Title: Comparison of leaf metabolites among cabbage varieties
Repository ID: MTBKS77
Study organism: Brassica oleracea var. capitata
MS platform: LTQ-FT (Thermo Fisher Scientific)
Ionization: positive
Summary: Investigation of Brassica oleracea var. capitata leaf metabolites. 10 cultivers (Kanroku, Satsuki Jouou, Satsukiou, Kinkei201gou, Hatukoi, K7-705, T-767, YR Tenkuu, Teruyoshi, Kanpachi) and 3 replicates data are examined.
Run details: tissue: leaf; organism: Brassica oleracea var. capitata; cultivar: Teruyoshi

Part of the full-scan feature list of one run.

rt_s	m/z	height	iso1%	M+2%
1319	382.029	1.6e4	-	-
1319	142.097	8.6e3	-	-
1319	609.048	6.2e3	-	-
1321	470.356	2.2e4	-	-
1321	308.000	1.7e4	-	-
1321	223.497	6.8e3	-	-
1323	1119.648	1.4e4	-	-
1323	235.185	4.8e3	-	-
1325	195.087	1.1e4	-	-
1325	380.038	9.7e3	-	-
1325	811.877	7.9e3	-	-
1327	811.439	8.6e3	-	-
1330	726.359	2.1e4	-	-
1330	610.305	7.5e3	-	-
1330	172.133	4.5e3	-	-
1332	142.097	1.1e4	-	-
1334	381.035	2.8e4	-	-
1334	819.413	8.2e3	-	-
1338	1140.654	1.4e4	-	-
1338	223.506	1.0e4	-	-
1340	239.211	6.6e3	-	-
1344	811.918	3.9e4	-	-
1344	224.185	1.8e4	-	-
1344	609.236	5.8e3	-	-
1346	224.011	8.5e3	-	-
1348	697.233	2.6e4	-	-
1348	249.206	1.9e4	-	-
1350	382.029	2.2e4	-	-
1350	811.440	9.1e3	-	-
1352	1119.766	9.7e3	-	-
1352	324.207	8.5e3	-	-
1354	612.289	1.2e4	-	-
1354	267.236	6.4e3	-	-
1358	224.185	1.8e4	-	-
1358	540.604	9.7e3	-	-
1360	310.065	2.5e4	-	-
1360	310.061	1.8e4	-	-
1360	249.206	1.8e4	-	-
1360	811.902	1.5e4	-	-
1360	142.097	1.3e4	-	-
1360	236.186	6.7e3	-	-
1362	495.114	2.2e4	-	-
1362	1495.783	1.7e4	-	-
1362	611.262	8.0e3	-	-
1363	470.356	2.6e4	-	-
1363	469.106	1.9e4	-	-
1363	493.117	1.8e4	-	-
1367	198.185	1.3e4	-	-
1367	199.029	9.8e3	-	-
1367	469.347	8.7e3	-	-
1369	382.029	2.4e4	-	-
1369	551.351	2.1e4	-	-
1369	380.039	1.2e4	-	-
1372	394.111	3.8e4	-	-
1372	411.138	3.4e4	-	-
1372	235.173	6.4e3	-	-
1372	377.050	4.8e3	-	-
1374	915.352	1.5e4	-	-
1376	963.461	2.3e4	-	-
1376	633.168	1.8e4	-	-
1376	683.124	1.7e4	-	-
1376	681.127	1.7e4	-	-
1377	716.229	3.2e4	37	-
1377	320.112	3.0e4	-	-
1377	628.188	2.9e4	-	-
1377	351.155	2.2e4	-	-
1377	500.177	1.9e4	-	-
1377	914.319	1.7e4	-	-
1377	266.228	9.5e3	-	-
1377	223.498	9.0e3	-	-
1377	609.318	7.3e3	-	-
1379	381.035	2.5e4	-	-
1379	914.348	1.8e4	-	-
1379	394.103	1.4e4	-	-
1379	223.508	6.7e3	-	-
1382	1125.683	2.9e4	-	-
1382	224.185	1.9e4	-	-
1382	811.877	7.2e3	-	-
1385	540.945	3.8e4	-	-
1385	355.150	2.4e4	-	-
1385	379.043	8.2e3	-	-
1387	551.852	1.7e4	-	-
1387	320.106	8.9e3	-	-
1387	199.029	8.4e3	-	-
1393	818.412	2.4e4	-	-
1393	195.087	1.0e4	-	-
1393	142.097	6.1e3	-	-
1395	532.166	1.7e4	-	-
1395	223.503	9.9e3	-	-
1397	1188.031	1.9e4	-	-
1397	249.206	1.6e4	-	-
1397	235.185	6.9e3	-	-
1400	381.035	2.6e4	-	-
1400	198.184	1.1e4	-	-
1400	1101.736	6.5e3	-	-
1402	353.131	3.8e4	-	-
1402	944.381	3.1e4	56	-
1402	353.126	2.8e4	-	-
1402	611.264	9.4e3	-	-
1403	688.234	3.4e4	-	-
1403	336.104	3.2e4	-	-
1403	336.100	2.5e4	-	-
1403	713.135	2.1e4	-	-
1403	309.997	1.6e4	-	-
1405	336.111	1.3e4	-	-
1405	324.207	1.3e4	-	-
1405	1124.600	6.6e3	-	-
1405	239.212	6.4e3	-	-
1407	198.185	1.5e4	-	-
1407	391.284	1.1e4	-	-
1409	379.044	8.8e3	-	-
1411	380.036	1.3e4	-	-
1411	377.051	8.1e3	-	-
1414	382.029	2.0e4	-	-
1414	308.000	1.4e4	-	-
1414	249.206	1.3e4	-	-
1414	469.347	6.4e3	-	-
1416	492.207	3.9e4	-	-
1416	471.136	2.9e4	-	-
1416	1119.765	7.6e3	-	-
1421	819.414	1.2e4	-	-
1421	385.160	1.1e4	-	-
1421	378.018	6.3e3	-	-
1425	224.185	1.7e4	-	-
1428	199.029	1.3e4	-	-
1428	207.159	6.5e3	-	-
1430	810.452	7.9e3	-	-
1430	1118.794	5.7e3	-	-
1432	308.000	1.3e4	-	-
1436	381.035	3.0e4	-	-
1438	382.029	2.2e4	-	-
1441	405.057	2.7e4	-	-
1441	380.041	7.9e3	-	-
1443	531.170	3.4e4	-	-
1443	772.265	3.3e4	48	-
1443	1146.752	2.2e4	-	-
1443	405.050	1.8e4	-	-
1443	380.037	1.5e4	-	-
1443	1123.719	6.9e3	-	-
1443	810.955	6.7e3	-	-
1445	1013.333	3.1e4	-	-
1445	1012.941	1.5e4	-	-
1445	811.903	1.1e4	-	-
1447	223.503	1.3e4	-	-
1447	1102.622	9.2e3	-	-
1449	1104.702	1.3e4	-	-
1449	223.504	8.7e3	-	-
1449	294.264	8.6e3	-	-
1449	378.017	6.2e3	-	-
1452	541.281	2.0e4	-	-
1452	811.876	8.5e3	-	-
1455	474.233	3.3e4	-	-
1455	224.185	1.5e4	-	-
1457	382.028	1.5e4	-	-
1457	1119.765	6.7e3	-	-
1459	381.035	3.2e4	-	-
1459	811.401	3.0e4	-	-
1459	239.211	8.0e3	-	-
1461	1132.737	1.1e4	-	-
1464	1119.795	5.8e3	-	-
1466	382.029	2.0e4	-	-
1469	610.273	2.0e4	-	-
1469	495.114	1.6e4	-	-
1469	308.000	1.6e4	-	-
1469	391.283	6.5e3	-	-
1475	178.035	3.2e4	-	-
1477	381.035	2.5e4	-	-
1479	382.029	2.1e4	-	-
1479	249.206	1.6e4	-	-
1479	142.097	1.3e4	-	-
1479	610.295	1.2e4	-	-
1479	178.033	1.1e4	-	-
1479	810.452	9.7e3	-	-
1484	223.505	1.1e4	-	-
1486	309.997	1.3e4	-	-
1486	469.339	6.6e3	-	-
1488	1124.601	9.7e3	-	-
1490	249.209	4.9e3	-	-
1493	143.118	5.8e3	-	-
1496	198.185	1.1e4	-	-
1496	239.211	7.1e3	-	-
1498	308.000	1.3e4	-	-
1500	1104.704	1.1e4	-	-
1500	818.396	6.3e3	-	-
1502	495.113	1.8e4	-	-
1502	382.029	1.5e4	-	-
1502	1119.661	1.1e4	-	-
1502	379.043	1.1e4	-	-
1502	241.074	6.4e3	-	-
1505	541.280	1.9e4	-	-
1505	811.902	1.2e4	-	-
1505	811.879	8.1e3	-	-
1510	1495.771	1.4e4	-	-
1510	198.185	1.1e4	-	-
1510	377.048	8.6e3	-	-
1512	978.263	2.6e4	60	-
1512	382.029	2.3e4	-	-
1512	738.250	1.8e4	-	-
1514	1121.730	1.5e4	-	-
1514	235.185	6.2e3	-	-
1518	812.420	1.5e4	-	-
1518	1118.764	7.6e3	-	-
1518	626.278	7.6e3	-	-
1521	224.185	2.3e4	-	-
1521	249.206	2.0e4	-	-
1521	308.000	1.4e4	-	-
1524	309.997	1.4e4	-	-
1528	540.622	5.6e3	-	-
1533	948.313	3.0e4	-	-
1533	381.035	2.8e4	-	-
1533	224.185	1.8e4	-	-
1533	540.593	1.0e4	-	-
1535	382.029	2.2e4	-	-
1535	610.211	1.5e4	-	-
1535	1124.603	1.1e4	-	-
1535	324.207	1.0e4	-	-
1535	834.909	1.0e4	-	-
1538	493.117	1.5e4	-	-
1538	195.087	1.2e4	-	-
1540	142.097	1.2e4	-	-
1540	241.074	9.0e3	-	-
1540	611.263	8.2e3	-	-
1542	309.997	1.3e4	-	-
1542	391.284	8.0e3	-	-
1545	470.356	2.9e4	-	-
1545	199.029	1.3e4	-	-
1545	610.295	1.3e4	-	-
1547	551.852	1.6e4	-	-
1549	818.395	6.2e3	-	-
1552	382.029	2.1e4	-	-
1552	223.505	9.1e3	-	-
1554	641.270	1.3e4	-	-
1554	811.878	6.3e3	-	-
1559	551.853	1.5e4	-	-
1559	380.036	1.4e4	-	-
1561	381.035	2.9e4	-	-
1561	308.000	1.3e4	-	-
1561	1101.736	9.6e3	-	-
1563	360.150	9.3e3	-	-
1563	143.118	9.2e3	-	-
1566	470.356	2.8e4	-	-
1566	612.288	1.2e4	-	-
1566	834.406	1.2e4	-	-
1569	551.351	2.3e4	-	-
1569	541.280	2.1e4	-	-
1571	1495.776	1.9e4	-	-
1571	224.185	1.7e4	-	-
1573	469.339	9.8e3	-	-
1575	811.401	2.6e4	-	-
1575	609.233	7.9e3	-	-
1575	377.047	7.8e3	-	-
1580	294.264	7.4e3	-	-
1583	382.029	2.3e4	-	-
1585	381.035	2.8e4	-	-
1585	811.900	1.2e4	-	-
1585	1104.703	9.2e3	-	-
1587	224.185	3.3e4	-	-
1587	551.852	1.5e4	-	-
1587	377.032	1.5e4	-	-
1587	811.878	9.5e3	-	-
1589	207.159	1.3e4	-	-
1592	381.035	2.8e4	-	-
1592	812.419	1.2e4	-	-
1592	223.507	1.0e4	-	-
1592	376.021	7.2e3	-	-
1597	625.162	1.6e4	-	-
1597	235.186	4.9e3	-	-
1599	540.928	7.7e3	-	-
1599	611.276	7.2e3	-	-
1599	1124.599	6.5e3	-	-
1601	978.323	3.2e4	53	-
1601	737.194	1.9e4	-	-
1601	143.118	7.8e3	-	-
1606	381.035	2.5e4	-	-
1609	308.000	1.5e4	-	-
1609	241.074	1.0e4	-	-
1611	142.097	1.1e4	-	-
1611	1118.764	1.0e4	-	-
1611	810.452	1.0e4	-	-
1614	1147.755	1.5e4	-	-
1614	380.040	1.3e4	-	-
1614	198.185	9.0e3	-	-
1614	1118.793	7.7e3	-	-
1616	360.149	5.1e3	-	-
1623	540.604	1.4e4	-	-
1623	223.509	9.1e3	-	-
1625	308.000	1.5e4	-	-
1625	613.210	5.4e3	-	-
1630	1102.627	7.2e3	-	-
1633	379.029	1.6e4	-	-
1633	223.510	1.1e4	-	-
1633	811.877	8.0e3	-	-
1635	610.273	2.6e4	-	-
1637	541.281	2.4e4	-	-
1637	611.263	7.8e3	-	-
1639	1132.737	1.5e4	-	-
1639	266.227	8.1e3	-	-
1639	540.927	7.0e3	-	-
1645	380.022	2.2e4	29	-
1649	1133.741	7.7e3	-	-
1651	811.439	4.7e3	-	-
1654	551.852	1.7e4	-	-
1657	381.035	3.2e4	-	-
1657	382.028	2.1e4	-	-
1657	811.453	7.6e3	-	-
1661	199.029	1.4e4	-	-
1661	1118.764	6.9e3	-	-
1665	469.339	7.8e3	-	-
1668	1124.601	9.1e3	-	-
1671	1123.719	7.0e3	-	-
1673	1102.621	9.4e3	-	-
1675	382.029	1.9e4	-	-
1675	540.604	8.4e3	157	-
1677	378.017	6.3e3	-	-
1679	142.097	1.0e4	-	-
1685	470.356	2.9e4	-	-
1685	812.416	1.0e4	-	-
1685	810.954	8.6e3	-	-
1687	381.035	3.1e4	-	-
1687	309.997	1.5e4	-	-
1687	377.046	9.7e3	-	-
1687	267.236	8.0e3	-	-
1687	611.277	7.2e3	-	-
1689	540.938	1.1e4	-	-
1691	223.510	1.3e4	-	-
1691	1101.735	1.2e4	-	-
1696	381.035	3.3e4	-	-
1696	1119.767	9.4e3	-	-
1696	579.269	9.4e3	-	-
1699	376.052	5.4e3	-	-
1701	308.000	1.3e4	-	-
1703	199.029	1.1e4	-	-
1705	241.074	1.2e4	-	-
1708	551.852	2.2e4	-	-
1708	382.029	2.2e4	-	-
1708	1104.704	1.0e4	-	-
1708	223.512	9.4e3	-	-
1708	391.284	8.5e3	-	-
1710	811.901	1.5e4	-	-
1713	224.185	1.6e4	-	-
1715	1495.782	1.7e4	-	-
1715	142.097	1.1e4	-	-
1717	610.260	2.7e4	-	-
1720	380.022	2.2e4	-	-
1720	382.029	2.1e4	-	-
1720	1133.741	1.3e4	-	-
1720	811.439	8.6e3	-	-
1720	611.276	4.6e3	-	-
1722	249.206	2.0e4	-	-
1724	223.513	9.8e3	-	-
1727	224.185	1.7e4	-	-
1727	1141.660	8.9e3	-	-
1729	309.997	1.4e4	-	-
1731	379.034	2.0e4	-	-
1731	380.037	1.5e4	-	-
1731	198.185	1.2e4	-	-
1731	811.878	8.2e3	-	-
1731	611.264	6.7e3	-	-
1734	381.035	3.2e4	-	-
1736	308.000	1.5e4	-	-
1738	1102.620	9.2e3	-	-
1741	249.206	1.7e4	-	-
1743	377.046	9.2e3	-	-
1745	834.405	1.2e4	-	-
1750	241.074	1.4e4	-	-
1750	610.295	1.1e4	-	-
1750	378.017	5.7e3	-	-
1752	382.029	2.5e4	-	-
1752	834.909	1.2e4	-	-
1752	612.289	1.1e4	-	-
1752	811.902	9.5e3	-	-
1752	1118.764	9.2e3	78	-
1755	199.029	9.8e3	-	-
1757	381.035	3.2e4	-	-
1759	224.185	1.8e4	-	-
1759	376.020	5.8e3	-	-
1761	308.000	2.1e4	-	-
1761	391.284	5.8e3	-	-
1763	380.038	1.6e4	-	-
1763	811.876	8.1e3	-	-
1763	143.118	7.2e3	-	-
1763	607.240	5.1e3	-	-
1766	610.273	2.4e4	-	-
1766	609.234	1.0e4	-	-
1769	540.604	1.3e4	-	-
1771	469.339	1.0e4	-	-
1773	249.206	1.6e4	-	-
1775	1126.686	8.2e3	-	-
1777	382.029	2.2e4	-	-
1777	540.938	1.2e4	-	-
1777	811.877	7.1e3	-	-
1777	609.315	6.1e3	-	-
1779	1133.737	1.0e4	-	-
1782	249.206	1.5e4	-	-
1782	726.345	1.1e4	-	-
1782	1123.718	8.9e3	-	-
1782	810.954	8.2e3	-	-
1784	224.185	1.5e4	-	-
1787	811.903	2.0e4	-	-
1787	657.264	8.5e3	-	-
